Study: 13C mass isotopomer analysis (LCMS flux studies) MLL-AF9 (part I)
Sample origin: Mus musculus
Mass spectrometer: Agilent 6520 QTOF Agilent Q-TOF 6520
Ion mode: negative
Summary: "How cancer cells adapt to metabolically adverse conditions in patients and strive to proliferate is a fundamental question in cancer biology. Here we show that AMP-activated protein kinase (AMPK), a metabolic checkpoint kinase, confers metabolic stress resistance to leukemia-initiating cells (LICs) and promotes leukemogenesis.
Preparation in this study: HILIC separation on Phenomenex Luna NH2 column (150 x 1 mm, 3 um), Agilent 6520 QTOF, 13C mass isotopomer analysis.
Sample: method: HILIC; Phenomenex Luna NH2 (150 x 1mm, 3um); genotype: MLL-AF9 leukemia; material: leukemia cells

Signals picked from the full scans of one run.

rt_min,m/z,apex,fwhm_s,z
14.32,315.182,4.2e3,8,1
14.32,182.059,1.7e3,6,-
14.32,429.232,1.6e3,7,-
14.32,505.261,1.3e3,8,-
14.32,621.291,1.2e3,12,-
14.32,457.257,1.2e3,8,-
14.34,491.727,4.8e3,8,2
14.34,913.390,2.1e3,5,-
14.34,358.196,2.0e3,11,-
14.36,859.370,3.2e3,9,1
14.36,511.124,2.7e3,13,-
14.36,320.090,1.6e3,10,-
14.36,411.684,1.5e3,6,2
14.36,919.423,1.3e3,7,1
14.36,255.084,1.2e3,9,-
14.37,216.098,1.6e3,15,-
14.37,432.181,1.4e3,8,-
14.39,153.066,2.7e3,15,-
14.39,238.079,1.7e3,19,-
14.39,262.086,1.4e3,16,-
14.39,211.083,1.4e3,21,-
14.39,526.164,1.3e3,7,-
14.41,796.227,5.2e3,10,1
14.41,155.081,3.2e3,16,-
14.41,179.046,2.2e3,19,-
14.41,344.180,2.0e3,9,-
14.41,489.142,1.9e3,15,-
14.41,410.050,1.2e3,18,-
14.41,346.035,1.2e3,7,-
14.42,210.087,4.5e3,16,-
14.42,818.204,2.0e3,9,1
14.42,887.343,1.7e3,9,1
14.42,613.160,1.6e3,13,-
14.44,628.293,5.1e3,7,1
14.44,145.060,3.0e3,17,-
14.44,179.044,2.6e3,14,-
14.44,184.108,2.4e3,15,-
14.44,651.115,2.3e3,12,-
14.44,181.058,1.9e3,14,-
14.44,127.050,1.9e3,17,-
14.44,326.168,1.8e3,9,-
14.44,344.185,1.7e3,11,-
14.44,956.976,1.4e3,144,-
14.44,714.333,1.2e3,7,-
14.46,344.031,5.4e3,19,-
14.46,657.123,4.4e3,14,1
14.46,366.042,3.4e3,15,1
14.46,197.056,3.1e3,16,-
14.46,198.087,2.6e3,15,-
14.46,341.160,2.1e3,6,-
14.46,388.013,2.0e3,21,-
14.46,199.072,1.9e3,6,-
14.46,141.066,1.9e3,20,-
14.46,682.299,1.7e3,8,2
14.46,887.348,1.4e3,13,1
14.47,160.006,5.2e3,15,-
14.47,177.032,4.7e3,18,-
14.47,386.015,4.5e3,21,-
14.47,567.295,4.3e3,9,1
14.47,643.293,4.0e3,8,1
14.47,181.061,1.7e3,15,-
14.47,217.005,1.3e3,10,-
14.49,199.074,1.9e3,17,-
14.51,660.130,5.0e3,8,1
14.52,585.251,3.3e3,9,1
14.52,217.989,1.6e3,8,-
14.52,312.092,1.3e3,8,-
14.52,99.056,1.2e3,17,-
14.54,356.049,3.7e3,18,-
14.54,458.223,3.0e3,10,-
14.54,469.078,2.1e3,9,-
14.54,171.137,2.0e3,111,-
14.54,543.247,1.8e3,4,-
14.54,253.075,1.7e3,10,-
14.54,330.164,1.6e3,8,-
14.54,356.178,1.3e3,9,-
14.54,197.968,1.3e3,12,-
14.54,196.107,1.2e3,11,-
14.56,479.167,3.8e3,9,-
14.56,458.219,2.6e3,10,-
14.56,143.106,2.3e3,110,-
14.56,459.218,1.7e3,4,-
14.56,1114.065,1.3e3,9,2
14.57,1085.548,3.6e3,9,2
14.57,502.227,2.0e3,7,-
14.57,316.153,1.5e3,7,-
14.59,332.143,2.1e3,7,-
14.59,373.171,2.0e3,7,-
14.59,342.164,1.8e3,12,-
14.59,240.099,1.8e3,19,-
14.59,406.157,1.4e3,27,-
14.59,130.086,1.2e3,12,-
14.61,197.806,2.6e3,19,-
14.61,302.135,2.5e3,9,-
14.61,760.295,1.7e3,12,1
14.61,544.237,1.6e3,7,-
14.61,406.153,1.4e3,8,-
14.61,486.240,1.4e3,17,-
14.62,359.153,2.2e3,9,-
14.62,392.149,1.9e3,9,-
14.62,271.157,1.6e3,11,-
14.62,470.245,1.4e3,12,-
14.62,417.186,1.2e3,5,-
14.64,392.142,2.2e3,9,-
14.64,389.151,1.4e3,10,-
14.64,503.254,1.2e3,10,-
14.66,320.081,1.8e3,17,-
14.66,332.915,1.5e3,42,-
14.67,312.906,2.4e3,13,-
14.67,305.079,1.8e3,6,-
14.67,239.059,1.7e3,10,-
14.67,320.085,1.6e3,7,-
14.67,265.074,1.3e3,7,-
14.69,227.094,4.0e3,8,-
14.69,255.121,3.3e3,4,-
14.69,372.139,2.0e3,11,-
14.69,788.329,1.7e3,9,2
14.69,195.030,1.6e3,7,-
14.71,279.098,3.9e3,6,-
14.71,286.910,3.0e3,18,-
14.71,399.046,2.8e3,6,-
14.71,234.921,1.5e3,13,-
14.71,327.031,1.3e3,12,-
14.72,171.041,5.5e3,6,-
14.72,279.095,3.9e3,10,-
14.72,185.057,2.4e3,9,-
14.72,224.022,2.1e3,7,-
14.72,171.134,1.7e3,8,-
14.72,290.096,1.5e3,7,-
14.72,171.097,1.5e3,12,-
14.72,211.029,1.4e3,4,-
14.72,233.923,1.4e3,19,-
14.72,225.042,1.3e3,12,-
14.74,275.092,5.2e3,5,-
14.74,291.085,3.2e3,6,-
14.74,207.068,3.2e3,482,-
14.74,259.921,1.8e3,31,-
14.74,271.100,1.6e3,18,-
14.74,234.077,1.4e3,7,-
14.74,262.082,1.4e3,10,-
14.74,276.931,1.3e3,35,-
14.76,247.096,5.3e3,7,-
14.76,190.061,1.9e3,5,-
14.76,407.149,1.7e3,14,-
14.76,947.363,1.6e3,10,1
14.76,337.160,1.6e3,6,-
14.77,144.065,5.1e3,7,-
14.77,145.095,3.1e3,33,-
14.77,170.044,2.6e3,6,-
14.77,200.055,2.2e3,4,-
14.77,351.011,1.9e3,7,-
14.77,263.004,1.3e3,16,-
14.79,452.166,4.8e3,5,1
14.79,114.019,4.2e3,9,-
14.79,88.040,3.8e3,6,-
14.79,156.030,3.4e3,6,-
14.79,132.030,2.2e3,9,-
14.79,125.095,1.3e3,9,-
14.81,205.070,2.9e3,9,-
14.81,423.152,1.8e3,7,-
14.81,635.244,1.6e3,29,-
14.81,470.251,1.4e3,15,-
14.81,99.046,1.2e3,4,-
14.82,112.040,4.4e3,7,-
14.82,188.985,1.8e3,5,-
14.82,211.131,1.7e3,6,-
14.82,221.077,1.5e3,5,-
14.82,101.024,1.4e3,5,-
14.82,191.057,1.4e3,8,-
14.82,182.997,1.2e3,6,-
14.84,303.052,3.9e3,6,-
14.84,168.983,2.4e3,4,-
14.84,171.138,1.4e3,12,-
14.86,194.996,2.3e3,8,-
14.86,285.098,1.6e3,75,-
14.86,248.027,1.4e3,5,-
14.87,323.007,5.0e3,5,-
14.87,99.010,1.2e3,6,-
14.89,73.029,4.7e3,8,-
14.89,119.030,3.6e3,12,-
14.89,138.992,1.8e3,9,-
14.92,290.983,3.1e3,9,1
14.92,820.575,1.2e3,14,-
14.94,159.010,4.4e3,8,-
14.94,190.971,3.2e3,10,-
14.94,617.152,1.2e3,7,-
14.96,241.143,5.7e3,9,-
14.96,322.043,4.9e3,8,-
14.96,154.992,2.6e3,9,-
14.96,192.975,2.1e3,10,-
14.96,158.013,1.3e3,9,-
14.97,635.121,1.3e3,8,-
14.99,671.098,1.6e3,9,-
14.99,465.168,1.4e3,16,-
14.99,325.070,1.2e3,11,-
14.99,542.068,1.2e3,8,-
15.01,285.022,1.5e3,6,-
15.01,227.127,1.3e3,9,-
15.02,197.807,2.2e3,30,-
15.02,547.166,1.2e3,8,-
15.06,132.031,5.1e3,8,-
15.06,315.048,3.4e3,7,-
15.06,314.046,2.7e3,8,-
15.06,151.000,2.2e3,8,-
15.07,223.027,3.5e3,8,-
15.07,313.044,3.3e3,6,-
15.07,281.025,1.8e3,8,-
15.07,316.053,1.7e3,10,-
15.07,465.158,1.3e3,15,-
15.09,348.086,3.3e3,7,1
15.09,313.966,2.5e3,9,-
15.09,295.093,2.3e3,8,-
15.09,186.976,2.1e3,8,-
15.09,210.932,1.8e3,10,-
15.09,318.076,1.7e3,6,-
15.09,163.026,1.2e3,7,-
15.11,253.037,5.1e3,8,-
15.11,688.017,1.5e3,12,-
15.11,519.109,1.4e3,14,-
15.11,271.157,1.2e3,10,-
15.12,255.232,3.8e3,260,-
15.12,644.028,3.1e3,8,-
15.12,632.067,2.6e3,8,1
15.12,918.825,1.5e3,9,-
15.12,199.000,1.3e3,10,-
15.14,384.982,5.4e3,10,-
15.14,494.045,3.5e3,9,-
15.14,785.149,3.2e3,12,1
15.14,362.002,2.0e3,8,-
15.14,631.063,2.0e3,8,-
15.14,917.824,1.8e3,10,3
15.14,762.029,1.7e3,6,-
15.14,272.962,1.6e3,6,-
15.16,684.051,5.8e3,6,-
15.16,710.046,3.3e3,8,1
15.16,213.016,3.0e3,5,-
15.16,788.026,1.5e3,6,-
15.16,402.992,1.5e3,8,-
15.16,806.125,1.3e3,6,-
15.16,158.925,1.2e3,9,-
15.17,305.043,3.5e3,11,-
15.17,195.012,2.2e3,9,-
15.17,402.998,1.4e3,12,-
15.17,143.045,1.3e3,9,-
15.19,726.021,2.8e3,5,-
15.19,591.042,2.3e3,9,1
15.19,254.911,1.8e3,9,-
15.19,476.063,1.7e3,4,-
15.21,323.028,5.1e3,8,-
15.21,618.083,3.2e3,9,1
15.21,573.071,2.5e3,8,-
15.21,645.017,1.8e3,7,1
15.21,524.047,1.8e3,10,-
15.21,146.043,1.7e3,11,-
15.21,643.023,1.6e3,7,-
15.21,453.018,1.5e3,9,-
15.21,689.008,1.3e3,5,-
15.22,684.997,4.3e3,4,-
15.22,212.963,3.2e3,9,-
15.22,687.001,3.0e3,5,-
15.22,522.042,2.9e3,6,-
15.22,270.968,2.4e3,5,-
15.22,306.990,2.2e3,11,-
15.22,78.959,1.8e3,16,-
15.22,253.914,1.6e3,10,-
15.22,669.018,1.3e3,7,-
15.22,215.030,1.3e3,11,-
15.24,216.909,5.7e3,7,-
15.24,404.042,5.5e3,11,-
15.24,156.927,5.0e3,9,-
15.24,194.926,4.9e3,6,-
15.24,176.932,4.3e3,8,-
15.24,290.956,3.1e3,4,-
15.24,268.973,3.0e3,8,-
15.26,523.046,4.0e3,7,-
15.26,398.016,2.2e3,7,-
15.26,231.016,2.2e3,11,-
15.26,175.937,2.0e3,7,-
15.26,118.942,1.5e3,8,-
15.27,664.116,5.5e3,10,1
15.27,386.998,4.6e3,5,-
15.27,401.024,1.7e3,10,-
15.27,378.971,1.5e3,9,-
15.27,357.998,1.3e3,8,-
15.27,249.976,1.2e3,20,-
15.29,358.996,3.2e3,7,-
15.29,419.017,2.5e3,5,-
15.29,304.061,2.0e3,17,-
15.29,480.068,1.9e3,6,-
15.29,271.097,1.2e3,54,-
15.31,319.042,4.2e3,8,-
15.31,321.047,4.2e3,8,-
15.31,210.997,2.8e3,10,-
15.31,405.037,1.8e3,10,-
15.31,346.989,1.8e3,12,-
15.31,367.005,1.7e3,8,-
15.31,447.059,1.5e3,6,-
15.31,489.040,1.2e3,7,-
15.32,188.962,2.9e3,6,-
15.32,286.967,2.5e3,6,-
15.32,197.958,2.5e3,7,-
15.32,243.026,1.4e3,9,-
15.32,339.007,1.3e3,6,-
15.32,399.029,1.2e3,7,-
15.34,366.926,5.3e3,7,-
15.34,217.004,2.4e3,27,-
15.34,264.018,2.4e3,7,-
15.34,336.998,2.3e3,11,-
15.34,481.050,2.2e3,5,-
15.34,192.962,2.2e3,7,-
15.34,675.315,1.4e3,10,2
15.34,414.977,1.2e3,7,-
15.36,198.997,3.5e3,12,-
15.36,132.868,1.6e3,13,-
15.36,470.254,1.5e3,42,-
15.36,503.270,1.4e3,53,-
15.37,275.088,5.4e3,5,-
15.37,316.980,3.9e3,9,-
15.37,318.984,3.2e3,9,-
15.37,332.922,1.3e3,6,-
15.37,501.265,1.2e3,12,-
15.39,171.137,1.7e3,12,-
15.39,311.094,1.5e3,10,-
15.39,470.142,1.3e3,8,-
15.41,1079.529,5.5e3,7,2
15.41,719.350,2.9e3,7,3
15.41,200.986,2.7e3,7,-
15.41,582.073,1.9e3,7,-
15.41,345.088,1.5e3,11,-
15.41,214.912,1.2e3,16,-
15.42,380.002,4.6e3,8,-
15.42,136.935,2.9e3,73,-
15.42,400.022,2.4e3,10,-
15.42,338.064,2.1e3,9,-
15.42,271.154,1.6e3,18,-
15.42,77.040,1.6e3,6,-
15.42,241.056,1.5e3,8,-
15.42,431.054,1.3e3,6,-
15.42,296.060,1.2e3,6,-
15.44,381.998,2.8e3,5,-
15.44,135.043,2.0e3,8,-
15.44,179.035,1.7e3,8,-
15.44,195.809,1.5e3,7,-
15.44,609.765,1.5e3,9,2
15.44,294.047,1.3e3,7,-
15.44,285.102,1.2e3,10,-
15.46,646.081,4.3e3,6,-
15.49,280.023,4.0e3,8,-
15.49,630.112,3.5e3,8,1
15.49,669.098,2.9e3,6,-
15.49,345.010,2.2e3,9,-
15.49,386.029,1.6e3,7,-
15.49,178.843,1.3e3,17,-
15.49,672.218,1.3e3,11,-
15.51,210.999,5.4e3,12,1
15.51,493.026,3.4e3,8,1
15.51,246.967,1.9e3,21,-
15.51,330.065,1.7e3,11,-
15.51,495.032,1.2e3,8,-
15.52,692.073,4.6e3,7,-
15.52,697.130,2.6e3,9,1
15.52,261.063,2.4e3,7,-
15.52,168.989,2.3e3,19,-
15.52,263.005,2.1e3,13,-
15.52,674.105,1.9e3,7,1
15.52,730.057,1.3e3,7,-
15.54,150.979,2.0e3,15,-
15.54,217.002,1.7e3,7,-
15.54,114.933,1.6e3,6,-
15.54,428.053,1.6e3,8,-
15.54,291.086,1.4e3,7,-
15.56,653.136,4.2e3,9,1
15.56,516.053,3.7e3,8,-
15.56,368.036,2.8e3,9,-
15.56,1019.250,2.5e3,8,1
15.56,192.989,1.9e3,7,-
15.56,1040.182,1.8e3,5,1
15.56,444.026,1.3e3,9,-
15.56,728.339,1.3e3,11,2
15.56,509.621,1.3e3,9,2
15.56,579.996,1.2e3,6,-
15.57,134.046,5.4e3,9,-
15.57,324.944,3.3e3,19,-
15.57,304.041,3.0e3,4,-
15.57,408.021,1.5e3,10,-
15.59,419.989,2.1e3,9,-
15.59,461.972,2.0e3,12,-
15.59,450.029,1.8e3,10,-
15.59,133.048,1.3e3,66,-
15.61,509.122,2.7e3,10,1
15.61,198.951,1.3e3,7,-
15.62,115.002,4.3e3,8,-
15.62,948.400,4.2e3,8,1
15.62,120.012,2.0e3,11,-
15.62,668.793,1.7e3,8,2
15.62,238.020,1.6e3,7,-
15.64,218.018,2.1e3,7,-
15.64,148.990,1.6e3,8,-
15.64,601.320,1.4e3,10,-
15.64,318.081,1.3e3,6,-
